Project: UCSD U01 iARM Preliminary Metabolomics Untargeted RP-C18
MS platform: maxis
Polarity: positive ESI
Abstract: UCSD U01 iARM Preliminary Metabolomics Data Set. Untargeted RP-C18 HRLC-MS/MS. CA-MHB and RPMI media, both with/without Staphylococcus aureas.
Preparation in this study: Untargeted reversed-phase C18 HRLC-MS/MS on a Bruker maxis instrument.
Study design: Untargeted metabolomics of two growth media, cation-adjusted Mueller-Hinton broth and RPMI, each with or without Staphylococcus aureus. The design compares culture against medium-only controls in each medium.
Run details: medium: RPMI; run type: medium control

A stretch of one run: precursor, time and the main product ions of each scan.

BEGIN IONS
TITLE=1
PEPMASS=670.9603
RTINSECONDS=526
109.1056 3
115.0354 2
117.0910 13
175.1390 5
190.9081 3
215.1728 3
220.1704 3
235.7426 3
282.3074 3
389.2477 3
447.2963 5
531.4792 3
541.6373 3
545.3715 4
561.3491 3
621.4151 3
622.4093 3
623.0407 3
645.2049 3
669.3848 4
669.4439 6
670.9578 100
END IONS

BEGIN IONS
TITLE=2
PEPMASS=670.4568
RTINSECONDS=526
116.0140 2
117.0899 7
129.0607 3
140.9651 2
175.1344 2
179.1043 2
208.2054 2
210.0539 2
227.1357 2
233.1759 7
233.2301 2
262.9253 2
313.2039 3
364.2423 2
389.2552 4
415.2545 3
415.9686 2
447.3001 3
505.3366 3
611.3937 2
621.4178 2
670.4553 100
END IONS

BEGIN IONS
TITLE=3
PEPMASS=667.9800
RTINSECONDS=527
58.9263 21
97.0693 20
101.0978 21
115.0772 23
117.0928 100
133.0866 31
175.1339 53
227.1268 22
233.1762 26
251.1805 22
282.2806 24
389.2542 22
421.4180 20
429.2798 21
447.2973 32
487.3184 26
504.3328 20
619.3967 30
622.0259 88
623.0336 27
642.0829 24
651.3582 24
END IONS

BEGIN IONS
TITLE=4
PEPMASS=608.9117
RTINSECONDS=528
87.0459 100
88.0506 15
91.0186 16
145.0839 23
203.1269 36
229.1352 15
233.1750 16
282.2787 18
327.3356 23
359.1979 21
399.2378 22
417.2486 28
418.2471 18
533.3306 21
545.3578 17
574.2777 15
588.3847 32
588.8864 33
589.8792 26
591.3714 20
603.7734 16
607.3799 17
END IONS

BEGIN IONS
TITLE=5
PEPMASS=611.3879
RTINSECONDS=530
88.0486 7
118.0891 5
149.1377 5
161.0408 5
185.9251 5
203.1278 5
224.1372 5
242.8483 5
282.2798 13
335.6902 5
359.2097 6
442.3235 8
449.3080 5
457.3201 5
559.3689 5
560.3661 5
565.3770 7
588.3881 14
588.9954 5
589.3994 8
609.3378 16
611.3851 100
END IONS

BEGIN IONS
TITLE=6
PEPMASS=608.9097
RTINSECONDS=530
87.0464 100
90.9749 38
101.0976 39
132.1067 36
145.0876 51
200.1186 34
202.9010 35
203.1299 48
223.0671 52
261.1645 35
282.2800 59
364.9742 35
403.1453 35
417.2451 46
481.7943 36
502.3069 35
568.3661 36
587.7995 36
588.3881 35
588.8850 37
591.3834 39
606.6624 34
END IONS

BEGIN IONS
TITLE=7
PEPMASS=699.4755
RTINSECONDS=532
80.9545 3
87.0479 2
117.0934 4
139.0712 2
157.1045 2
175.1319 16
200.1330 2
233.1743 3
255.1493 2
291.2173 3
313.2037 3
314.1965 2
331.2117 2
342.2303 2
387.2409 2
389.2535 3
390.2527 2
487.3253 2
506.3737 3
621.4282 2
675.4579 2
699.4777 100
END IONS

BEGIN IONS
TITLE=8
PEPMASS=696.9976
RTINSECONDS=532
117.0918 100
159.1360 15
175.1327 49
186.1223 41
211.0889 16
233.1720 48
255.1575 19
265.0725 16
273.1632 21
313.1968 26
371.2434 29
387.2457 21
389.2518 36
429.2819 19
487.3324 18
505.3564 19
603.4061 21
621.4194 17
659.3426 15
679.4551 23
693.4594 29
694.4526 28
END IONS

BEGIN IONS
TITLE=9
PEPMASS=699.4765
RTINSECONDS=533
115.0749 3
117.0925 11
175.1337 8
176.1366 3
177.1114 3
197.1139 2
215.1491 2
233.1774 3
234.1839 3
258.8116 3
291.2175 2
311.2943 10
312.2949 4
314.2062 3
371.2447 4
387.8227 3
389.2466 4
429.2869 3
447.2906 2
505.3315 3
621.4177 3
699.4771 100
END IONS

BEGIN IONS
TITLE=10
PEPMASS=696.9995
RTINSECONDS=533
87.0460 52
115.0757 40
117.0917 94
157.1071 63
173.1190 44
175.1323 100
176.1352 53
186.1239 53
233.1727 65
242.8451 33
244.1603 35
255.1553 41
291.2138 47
311.2931 71
313.1968 66
331.2051 69
389.2530 36
447.2897 40
563.3786 53
621.4107 50
622.4211 32
671.0477 32
END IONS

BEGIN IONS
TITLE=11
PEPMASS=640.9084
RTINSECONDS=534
66.0268 6
87.0468 12
107.9662 8
115.0745 7
184.1214 9
200.1201 12
203.1280 6
205.1127 7
210.2089 8
261.1386 7
341.1898 9
399.2306 16
417.2392 7
534.3333 7
574.3549 8
591.3683 9
617.4071 19
617.9107 16
618.4092 12
618.4709 7
637.5757 7
640.9073 100
END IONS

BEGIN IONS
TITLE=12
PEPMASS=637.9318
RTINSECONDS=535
87.0449 100
101.0996 25
115.0766 25
133.0863 24
157.1194 24
175.1302 28
203.1247 73
211.0370 24
221.0704 27
233.1741 44
262.1678 24
313.2030 44
341.1867 77
355.2528 25
361.0464 26
407.3030 24
417.2465 26
475.2922 29
582.2537 31
591.6258 25
617.4037 38
634.5513 29
END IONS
